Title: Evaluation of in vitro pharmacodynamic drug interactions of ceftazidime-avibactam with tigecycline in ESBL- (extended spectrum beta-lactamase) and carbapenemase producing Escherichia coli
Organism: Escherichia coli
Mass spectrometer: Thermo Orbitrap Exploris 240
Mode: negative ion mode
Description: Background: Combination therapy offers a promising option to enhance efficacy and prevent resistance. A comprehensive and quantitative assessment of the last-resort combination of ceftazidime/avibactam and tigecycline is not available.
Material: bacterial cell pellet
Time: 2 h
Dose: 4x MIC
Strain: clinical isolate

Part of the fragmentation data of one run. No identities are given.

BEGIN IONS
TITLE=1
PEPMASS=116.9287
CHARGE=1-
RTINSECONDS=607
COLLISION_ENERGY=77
59.014 44
73.029 52
99.926 360
116.929 999
END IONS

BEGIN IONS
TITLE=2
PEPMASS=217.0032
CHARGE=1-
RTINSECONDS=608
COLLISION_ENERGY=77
59.014 999
174.993 319
217.004 100
END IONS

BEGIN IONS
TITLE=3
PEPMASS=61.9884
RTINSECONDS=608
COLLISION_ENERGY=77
45.994 58
61.988 999
END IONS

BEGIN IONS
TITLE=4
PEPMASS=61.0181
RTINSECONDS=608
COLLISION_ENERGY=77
61.018 999
END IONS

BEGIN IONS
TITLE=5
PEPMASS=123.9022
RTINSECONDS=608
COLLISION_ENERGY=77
54.024 87
81.298 92
123.902 999
END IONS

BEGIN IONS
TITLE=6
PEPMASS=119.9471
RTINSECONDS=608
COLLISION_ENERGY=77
49.056 98
49.711 99
61.989 999
END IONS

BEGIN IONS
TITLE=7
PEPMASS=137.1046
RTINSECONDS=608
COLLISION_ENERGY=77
99.926 193
101.921 141
137.104 999
END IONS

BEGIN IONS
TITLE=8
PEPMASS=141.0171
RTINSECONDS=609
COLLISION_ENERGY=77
59.014 999
END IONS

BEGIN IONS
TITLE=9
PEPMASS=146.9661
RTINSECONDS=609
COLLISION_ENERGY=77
45.994 48
61.988 999
END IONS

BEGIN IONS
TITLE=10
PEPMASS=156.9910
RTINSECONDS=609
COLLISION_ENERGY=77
42.541 47
44.266 57
53.796 50
59.014 999
86.731 49
104.843 51
114.935 75
END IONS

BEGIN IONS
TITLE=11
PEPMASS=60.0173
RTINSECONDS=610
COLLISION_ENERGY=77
60.017 999
END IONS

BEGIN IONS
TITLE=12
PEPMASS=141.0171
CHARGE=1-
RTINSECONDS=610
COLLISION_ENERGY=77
59.014 999
60.017 868
81.007 129
123.835 145
END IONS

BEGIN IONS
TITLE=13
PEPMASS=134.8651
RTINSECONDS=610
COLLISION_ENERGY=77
96.892 44
99.926 178
134.866 999
END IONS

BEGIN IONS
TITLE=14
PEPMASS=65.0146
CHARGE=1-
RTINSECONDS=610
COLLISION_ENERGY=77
56.313 84
65.015 999
END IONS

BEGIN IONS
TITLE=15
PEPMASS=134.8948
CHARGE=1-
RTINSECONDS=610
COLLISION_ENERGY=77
40.540 27
44.223 31
55.415 26
60.380 24
61.380 29
82.772 30
99.926 139
103.175 31
134.895 999
END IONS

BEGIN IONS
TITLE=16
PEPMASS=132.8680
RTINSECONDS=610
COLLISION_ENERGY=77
47.006 40
56.035 42
132.868 999
END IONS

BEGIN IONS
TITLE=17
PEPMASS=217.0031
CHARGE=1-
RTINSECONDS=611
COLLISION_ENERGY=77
59.014 999
174.993 290
217.003 118
END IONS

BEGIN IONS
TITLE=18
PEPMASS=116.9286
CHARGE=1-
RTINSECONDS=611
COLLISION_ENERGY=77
42.223 29
73.030 48
87.311 29
99.926 335
116.929 999
END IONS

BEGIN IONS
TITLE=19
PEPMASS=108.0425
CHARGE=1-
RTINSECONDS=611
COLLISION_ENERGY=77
49.044 60
77.029 999
105.924 57
108.042 281
END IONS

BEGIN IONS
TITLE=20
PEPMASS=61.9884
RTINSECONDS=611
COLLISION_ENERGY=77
45.994 62
61.988 999
END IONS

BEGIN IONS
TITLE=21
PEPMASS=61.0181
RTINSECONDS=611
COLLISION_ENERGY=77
61.018 999
END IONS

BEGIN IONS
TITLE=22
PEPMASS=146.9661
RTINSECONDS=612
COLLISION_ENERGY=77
45.994 34
61.988 999
END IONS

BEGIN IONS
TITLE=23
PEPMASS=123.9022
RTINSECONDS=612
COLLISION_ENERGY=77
45.952 77
46.902 93
47.909 84
123.902 999
END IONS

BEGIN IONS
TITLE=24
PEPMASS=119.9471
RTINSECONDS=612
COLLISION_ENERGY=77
61.988 999
77.970 87
111.123 93
END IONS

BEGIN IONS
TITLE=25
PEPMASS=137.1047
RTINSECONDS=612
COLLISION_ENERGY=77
70.880 94
99.927 148
137.105 999
END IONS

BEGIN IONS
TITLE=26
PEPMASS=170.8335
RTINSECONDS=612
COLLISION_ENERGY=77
76.087 578
170.834 999
END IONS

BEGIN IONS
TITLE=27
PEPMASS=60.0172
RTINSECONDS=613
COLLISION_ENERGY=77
60.017 999
END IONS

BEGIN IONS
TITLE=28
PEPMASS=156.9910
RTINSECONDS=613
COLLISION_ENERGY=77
59.014 999
70.967 46
END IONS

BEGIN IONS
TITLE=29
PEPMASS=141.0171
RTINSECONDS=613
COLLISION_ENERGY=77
59.014 999
END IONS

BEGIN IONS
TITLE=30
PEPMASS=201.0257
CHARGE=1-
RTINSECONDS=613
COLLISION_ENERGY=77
59.014 999
157.036 47
201.025 56
END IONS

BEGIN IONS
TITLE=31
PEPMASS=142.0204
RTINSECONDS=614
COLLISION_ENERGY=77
51.895 131
59.014 848
60.017 999
95.362 147
END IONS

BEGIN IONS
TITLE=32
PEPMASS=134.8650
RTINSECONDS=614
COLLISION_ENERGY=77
54.934 48
99.926 196
134.866 999
END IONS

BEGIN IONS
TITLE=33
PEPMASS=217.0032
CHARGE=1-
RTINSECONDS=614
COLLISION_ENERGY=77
59.014 999
71.625 30
116.441 30
174.993 367
217.003 149
END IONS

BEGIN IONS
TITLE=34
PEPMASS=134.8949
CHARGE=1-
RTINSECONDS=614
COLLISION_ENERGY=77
41.209 20
49.344 19
99.926 117
134.895 999
END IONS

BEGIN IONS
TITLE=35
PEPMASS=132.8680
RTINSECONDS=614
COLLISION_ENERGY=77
72.103 38
77.043 38
132.868 999
END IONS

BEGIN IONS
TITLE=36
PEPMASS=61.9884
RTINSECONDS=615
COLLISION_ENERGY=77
45.994 67
61.988 999
END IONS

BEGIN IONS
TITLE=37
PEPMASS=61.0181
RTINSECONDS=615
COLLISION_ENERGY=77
61.018 999
END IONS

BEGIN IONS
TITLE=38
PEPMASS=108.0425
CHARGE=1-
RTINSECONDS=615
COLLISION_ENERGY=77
77.029 999
94.389 44
108.043 365
END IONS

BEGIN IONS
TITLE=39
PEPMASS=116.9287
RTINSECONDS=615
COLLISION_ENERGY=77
71.050 37
73.030 47
99.926 349
116.929 999
END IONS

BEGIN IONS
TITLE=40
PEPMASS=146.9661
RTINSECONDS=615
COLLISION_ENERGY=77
61.988 999
END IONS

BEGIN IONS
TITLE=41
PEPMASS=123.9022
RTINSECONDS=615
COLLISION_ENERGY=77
85.943 76
100.975 84
123.902 999
END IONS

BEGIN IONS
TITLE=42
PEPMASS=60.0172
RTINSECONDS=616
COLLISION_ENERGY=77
60.017 999
END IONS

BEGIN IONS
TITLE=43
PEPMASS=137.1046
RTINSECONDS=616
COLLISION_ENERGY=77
68.947 146
94.980 211
99.926 283
111.854 134
137.105 999
END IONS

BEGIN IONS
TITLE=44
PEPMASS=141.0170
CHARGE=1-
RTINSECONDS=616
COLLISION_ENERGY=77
59.014 999
END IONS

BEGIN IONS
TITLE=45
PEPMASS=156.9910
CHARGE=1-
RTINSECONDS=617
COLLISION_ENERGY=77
51.739 41
59.014 999
60.407 46
61.316 51
68.218 45
98.129 42
99.058 44
END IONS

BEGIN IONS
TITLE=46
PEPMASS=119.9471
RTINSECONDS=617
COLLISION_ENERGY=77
61.988 999
66.103 103
66.438 89
83.232 83
END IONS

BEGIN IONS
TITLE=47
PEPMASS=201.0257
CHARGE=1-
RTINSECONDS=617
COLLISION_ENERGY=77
59.014 999
157.036 62
201.026 70
END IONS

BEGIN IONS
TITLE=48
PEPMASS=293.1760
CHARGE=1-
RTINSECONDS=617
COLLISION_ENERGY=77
220.147 657
221.155 999
236.105 557
274.882 80
END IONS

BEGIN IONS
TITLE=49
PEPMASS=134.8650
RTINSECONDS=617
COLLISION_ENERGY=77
55.932 35
99.926 262
134.866 999
END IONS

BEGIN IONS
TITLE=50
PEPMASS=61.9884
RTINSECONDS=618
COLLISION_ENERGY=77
45.993 59
61.988 999
END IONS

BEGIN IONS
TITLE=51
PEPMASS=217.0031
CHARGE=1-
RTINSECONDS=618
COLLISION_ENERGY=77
57.179 33
59.014 999
158.462 35
174.993 244
217.004 105
END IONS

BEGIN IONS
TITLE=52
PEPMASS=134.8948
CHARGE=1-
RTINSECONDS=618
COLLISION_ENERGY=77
99.926 150
108.985 28
134.895 999
END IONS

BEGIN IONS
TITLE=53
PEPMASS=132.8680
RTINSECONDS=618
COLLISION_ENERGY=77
44.056 41
71.316 45
109.380 49
132.868 999
END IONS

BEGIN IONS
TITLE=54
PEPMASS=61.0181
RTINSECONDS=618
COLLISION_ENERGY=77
61.018 999
END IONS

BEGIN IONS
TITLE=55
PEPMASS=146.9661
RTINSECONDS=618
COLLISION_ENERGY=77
45.993 53
61.988 999
END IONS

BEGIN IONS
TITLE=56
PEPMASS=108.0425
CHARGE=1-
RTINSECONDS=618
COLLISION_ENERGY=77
41.906 49
77.029 999
91.091 48
108.043 554
END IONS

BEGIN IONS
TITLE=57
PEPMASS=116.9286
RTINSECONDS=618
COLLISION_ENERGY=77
43.047 27
43.946 33
73.030 47
90.970 25
99.926 323
105.847 32
116.929 999
END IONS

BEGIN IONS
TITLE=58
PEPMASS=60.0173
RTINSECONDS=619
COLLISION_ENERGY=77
60.017 999
END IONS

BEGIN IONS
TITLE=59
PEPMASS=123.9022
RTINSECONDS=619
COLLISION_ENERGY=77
52.494 88
60.116 83
60.974 74
95.172 89
112.661 81
118.193 72
123.902 999
END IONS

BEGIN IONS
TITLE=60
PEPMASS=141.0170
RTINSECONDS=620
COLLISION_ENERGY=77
59.014 999
END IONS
